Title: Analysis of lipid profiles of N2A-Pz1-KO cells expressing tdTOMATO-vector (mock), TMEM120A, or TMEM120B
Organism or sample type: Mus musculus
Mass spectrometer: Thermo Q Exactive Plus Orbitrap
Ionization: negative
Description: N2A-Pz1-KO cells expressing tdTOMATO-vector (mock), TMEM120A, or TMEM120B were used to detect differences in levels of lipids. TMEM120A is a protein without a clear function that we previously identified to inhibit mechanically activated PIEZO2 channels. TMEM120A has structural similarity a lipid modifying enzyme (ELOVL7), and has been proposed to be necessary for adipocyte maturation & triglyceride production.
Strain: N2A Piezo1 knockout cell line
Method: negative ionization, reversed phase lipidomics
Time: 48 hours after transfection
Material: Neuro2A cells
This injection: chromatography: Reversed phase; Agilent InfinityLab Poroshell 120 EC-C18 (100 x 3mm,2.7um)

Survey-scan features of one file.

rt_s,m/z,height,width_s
860,1181.310,2.4e5,11
860,1544.197,2.3e5,9
860,927.680,2.3e5,12
860,537.488,2.2e5,18
860,848.686,2.0e5,7
860,825.605,1.7e5,13
860,1478.190,1.6e5,8
860,1623.263,1.6e5,15
860,647.465,1.4e5,10
860,804.594,1.1e5,8
860,699.479,1.1e5,10
861,908.698,5.7e5,12
861,465.468,5.4e5,19
861,527.395,1.7e5,12
861,743.580,1.5e5,15
861,783.591,1.4e5,11
861,292.025,1.2e5,9
861,495.441,1.1e5,7
861,1633.282,9.4e4,7
862,882.661,3.1e5,12
862,1504.205,3.0e5,9
862,675.667,2.8e5,12
862,735.579,1.3e5,7
862,910.655,8.0e4,11
862,894.662,6.7e5,15
862,835.620,5.4e5,14
862,1648.285,2.5e5,13
862,1264.307,2.0e5,12
862,782.602,1.6e5,7
862,227.054,1.5e5,35
862,896.668,1.3e5,9
862,702.605,1.3e5,6
862,622.520,1.2e5,8
862,465.009,1.1e5,7
862,785.593,1.0e5,8
863,812.581,6.2e5,13
863,1645.324,1.6e5,8
863,717.581,1.5e5,16
863,940.667,1.5e5,15
863,833.614,1.4e5,16
863,679.544,1.2e5,8
864,808.602,5.2e5,17
864,1218.286,5.0e5,12
864,953.698,4.4e5,13
864,909.702,2.4e5,15
864,847.649,1.9e5,15
864,860.569,1.4e5,8
864,1560.123,1.0e5,9
865,573.435,2.7e5,11
865,1649.291,2.6e5,9
865,836.582,1.2e5,11
865,1530.220,1.1e5,6
865,1688.335,8.1e4,9
866,1364.296,5.1e5,11
866,934.713,4.3e5,13
866,1046.329,1.8e5,10
866,999.573,1.8e5,11
866,1501.159,1.8e5,18
866,239.129,1.4e5,36
866,759.594,1.4e5,9
866,814.587,1.1e5,8
866,873.075,7.9e4,4
867,628.544,6.6e5,10
867,781.597,6.1e5,13
867,239.060,5.1e5,68
867,627.568,1.6e5,8
867,1546.212,1.6e5,14
867,645.558,1.4e5,8
867,768.593,1.3e5,10
867,1194.240,1.1e5,5
867,240.059,1.0e5,9
868,572.432,6.6e5,12
868,954.701,2.6e5,14
868,924.672,2.3e5,21
868,457.407,2.2e5,8
868,838.599,1.7e5,13
868,690.554,1.4e5,12
868,1367.271,1.4e5,10
868,609.902,1.2e5,36
868,501.414,1.1e5,7
868,743.597,9.9e4,11
868,956.661,6.3e5,13
868,877.632,3.8e5,13
868,820.646,2.9e5,17
868,1129.594,1.9e5,13
868,908.677,1.8e5,13
868,983.680,1.4e5,15
868,1543.251,1.3e5,9
868,534.000,1.2e5,33
868,636.594,1.1e5,8
868,785.609,1.1e5,12
868,297.243,8.8e4,8
868,897.709,8.7e4,8
869,1032.760,2.6e5,13
869,639.521,2.5e5,21
869,674.503,2.4e5,11
869,1547.216,1.3e5,11
869,592.567,1.2e5,8
869,746.572,1.1e5,5
869,583.567,9.6e4,9
869,486.898,8.8e4,13
870,744.591,4.9e5,13
870,850.615,3.0e5,12
870,689.537,3.0e5,13
870,933.709,2.7e5,17
870,477.392,2.7e5,12
870,737.594,1.9e5,14
870,670.531,1.6e5,11
870,519.348,1.5e5,424
870,854.593,1.1e5,12
870,860.068,9.4e4,6
871,671.527,5.3e5,11
871,603.476,4.6e5,11
871,477.467,3.6e5,17
871,936.672,3.5e5,14
871,747.724,2.6e5,11
871,740.621,1.7e5,12
871,903.648,1.5e5,14
871,1503.157,1.4e5,18
871,460.330,1.1e5,9
871,463.452,9.9e4,8
871,715.604,9.9e4,8
871,1467.268,9.4e4,5
871,1443.193,8.5e4,10
872,822.603,5.3e5,13
872,654.559,4.7e5,10
872,728.577,3.8e5,16
872,982.676,3.5e5,10
872,223.028,3.4e5,71
872,1464.294,2.9e5,13
872,665.536,2.2e5,16
872,496.437,1.9e5,12
872,856.692,1.8e5,11
872,699.579,1.6e5,15
872,1500.161,1.5e5,26
872,1440.195,1.5e5,15
872,880.609,1.4e5,30
873,632.492,1.5e5,8
873,664.588,9.1e4,6
873,700.518,2.5e5,10
873,885.710,1.9e5,11
873,962.690,1.8e5,13
873,696.548,1.6e5,12
873,1011.766,1.5e5,13
873,951.694,1.3e5,10
873,770.609,1.2e5,8
873,967.741,1.1e5,10
873,699.522,1.0e5,6
874,727.553,6.0e5,12
874,782.610,5.7e5,12
874,656.511,5.6e5,12
874,680.577,4.8e5,9
874,884.678,2.4e5,13
874,766.638,2.3e5,11
874,800.609,2.2e5,12
874,963.789,2.0e5,13
874,876.629,1.7e5,11
874,447.421,1.2e5,8
874,1439.194,1.1e5,7
875,697.544,6.7e5,11
875,707.595,6.5e5,12
875,926.688,5.9e5,15
875,715.553,4.3e5,12
875,874.082,3.4e5,5
875,1034.766,1.5e5,13
875,1037.781,1.2e5,10
875,683.586,9.9e4,8
875,240.059,9.8e4,12
875,1369.916,6.8e4,8
876,410.408,1.8e5,13
876,657.503,1.5e5,9
876,811.622,1.3e5,16
876,654.605,1.2e5,8
876,523.452,9.1e4,4
877,846.662,5.7e5,19
877,962.785,3.8e5,9
877,849.625,3.1e5,13
877,747.559,2.3e5,10
877,896.678,1.8e5,15
877,889.676,1.7e5,18
877,1441.194,1.6e5,21
877,788.615,1.6e5,9
877,682.562,1.5e5,10
877,681.505,1.4e5,8
877,642.540,1.3e5,5
877,915.691,1.3e5,12
877,763.612,1.1e5,11
877,314.078,8.9e4,10
877,775.614,8.4e4,16
878,723.559,3.9e5,12
878,741.568,3.1e5,12
878,863.653,2.5e5,14
878,837.638,2.2e5,17
878,726.533,1.5e5,9
878,669.579,1.4e5,13
878,917.668,1.3e5,12
878,1499.159,8.3e4,6
878,732.593,7.0e5,12
878,409.405,5.8e5,12
878,927.610,5.2e5,12
878,655.507,4.7e5,13
878,682.528,3.8e5,14
878,706.528,3.7e5,11
878,922.693,2.4e5,13
878,930.585,1.4e5,12
878,1345.917,1.3e5,13
878,724.647,1.1e5,9
878,768.675,1.0e5,9
879,666.604,4.8e5,16
879,935.724,3.5e5,16
879,765.570,2.6e5,11
879,1046.573,2.4e5,10
879,787.611,2.3e5,11
879,863.688,2.3e5,12
879,695.596,1.9e5,13
879,841.617,1.8e5,10
879,685.465,1.6e5,11
879,1003.560,1.5e5,10
879,435.421,1.4e5,9
879,701.513,1.3e5,22
879,694.628,9.6e4,8
879,1032.585,9.5e4,8
880,1030.579,6.7e5,11
880,651.604,6.1e5,12
880,1043.599,6.1e5,12
880,955.714,5.1e5,14
880,848.621,4.6e5,13
880,942.682,3.7e5,13
880,936.728,3.4e5,14
880,888.673,3.1e5,15
880,916.665,2.4e5,13
880,641.537,1.9e5,13
880,668.575,1.7e5,10
880,565.520,1.7e5,15
880,1128.601,1.3e5,10
880,639.604,1.1e5,8
880,1089.621,9.1e4,5
881,596.563,4.5e5,11
881,717.714,2.6e5,11
881,691.553,1.9e5,13
881,932.721,1.4e5,13
881,282.252,1.4e5,286
881,345.282,1.1e5,21
881,432.868,1.1e5,12
881,655.582,7.8e4,7
882,657.594,3.6e5,10
882,571.534,3.2e5,11
882,928.611,2.0e5,10
882,742.657,1.4e5,9
882,1039.797,1.2e5,9
882,486.898,1.1e5,276
882,687.558,9.1e4,9
883,507.514,4.6e5,23
883,1371.931,4.1e5,20
883,849.665,3.8e5,13
883,840.614,3.3e5,15
883,611.526,2.9e5,9
883,824.620,2.5e5,17
883,581.562,2.3e5,10
883,899.725,2.1e5,13
883,943.741,1.1e5,7
883,647.466,1.1e5,17
883,283.256,6.8e4,5
884,693.625,4.2e5,14
884,667.552,3.9e5,14
884,1127.598,2.6e5,12
884,888.097,2.2e5,11
884,914.688,2.1e5,16
884,962.747,1.9e5,6
884,1130.572,1.6e5,8
884,928.629,1.3e5,17
884,622.578,1.1e5,8
884,696.599,9.2e4,7
884,995.772,5.8e5,10
884,742.635,4.5e5,11
884,964.705,3.6e5,10
884,655.598,2.1e5,16
884,910.693,1.8e5,13
884,658.597,1.6e5,10
884,718.585,1.6e5,16
884,465.307,1.5e5,145
884,1486.067,9.8e4,5
884,1346.920,8.4e4,9
885,621.594,4.7e5,13
885,880.684,2.5e5,10
885,508.518,2.4e5,13
885,1010.707,2.0e5,13
885,777.628,1.5e5,13
885,900.728,1.4e5,8
885,465.009,1.2e5,61
885,1784.176,1.2e5,13
885,912.709,1.1e5,5
886,699.560,3.7e5,9
886,878.645,3.0e5,8
886,657.547,2.2e5,9
886,765.627,1.8e5,12
886,1021.787,1.7e5,12
886,848.678,1.4e5,8
886,685.966,1.3e5,17
886,889.102,1.1e5,11
886,773.628,8.9e4,7
886,412.286,8.5e4,11
887,1398.949,4.5e5,17
887,984.692,3.9e5,13
887,905.663,3.3e5,15
887,1372.935,3.1e5,18
887,297.047,2.0e5,42
887,524.468,1.9e5,10
887,698.473,1.8e5,18
887,691.566,1.5e5,11
887,810.640,1.0e5,5
887,882.623,1.0e5,9
887,976.705,9.5e4,7
888,684.589,4.1e5,11
888,1423.968,3.8e5,17
888,711.579,2.8e5,24
888,990.816,2.7e5,10
888,789.772,2.1e5,12
888,622.597,2.0e5,15
888,904.661,1.6e5,13
888,621.474,1.4e5,9
888,690.642,1.3e5,12
888,698.564,1.2e5,5
888,1347.930,1.0e5,8
889,826.635,6.7e5,13
889,755.607,5.4e5,17
889,693.569,3.6e5,14
889,708.544,2.1e5,8
889,664.624,2.0e5,10
889,772.625,1.8e5,12
889,749.591,1.7e5,9
889,371.066,1.5e5,46
889,505.499,1.2e5,14
889,1011.711,1.1e5,9
889,909.644,1.1e5,8
889,647.607,8.5e4,7
889,631.508,4.8e5,11
889,1397.946,4.6e5,16
889,717.568,4.0e5,12
889,725.575,3.5e5,11
889,646.616,2.9e5,12
889,952.707,2.8e5,15
889,931.678,1.9e5,13
889,767.586,1.7e5,11
889,990.720,1.6e5,15
889,1723.214,1.3e5,13
889,733.656,1.2e5,6
889,752.680,1.1e5,7
889,1785.175,9.4e4,11
890,657.523,7.1e5,11
890,741.626,5.9e5,13
890,743.584,4.2e5,11
890,639.630,2.3e5,13
890,887.725,1.4e5,11
890,711.982,1.3e5,8
890,989.645,1.1e5,8
890,724.579,9.2e4,10
891,958.618,5.1e5,10
891,684.544,4.8e5,13
891,533.530,4.6e5,13
891,1373.945,4.0e5,15
891,1157.635,2.5e5,13
891,660.522,2.3e5,8
891,726.663,1.9e5,16
891,1421.950,1.8e5,19
891,700.325,1.7e5,11
891,972.776,1.7e5,7
891,671.594,1.4e5,8
891,1783.177,1.2e5,17
891,776.342,1.2e5,6
891,613.542,1.0e5,8
891,1022.790,9.4e4,6
891,1121.316,8.4e4,5
892,521.530,6.7e5,14
892,699.480,5.9e5,15
892,312.291,4.4e5,11
892,995.615,2.3e5,9
892,732.652,2.1e5,11
892,1041.620,2.0e5,8
892,646.604,1.9e5,11
892,727.610,1.5e5,10
892,877.655,1.0e5,5
893,1031.591,5.1e5,12
893,1117.652,4.6e5,11
893,697.611,3.4e5,11
893,475.452,3.1e5,10
893,683.631,2.0e5,17
893,1447.965,1.6e5,16
893,865.669,1.5e5,13
893,1131.584,1.2e5,6
893,640.633,1.1e5,4
893,719.586,1.0e5,13
894,1074.607,5.6e5,10
894,760.626,4.9e5,12
894,712.487,4.7e5,18
894,1158.603,4.2e5,8
894,759.762,3.2e5,10
894,519.514,2.5e5,16
894,534.533,2.3e5,12
894,917.707,2.1e5,17
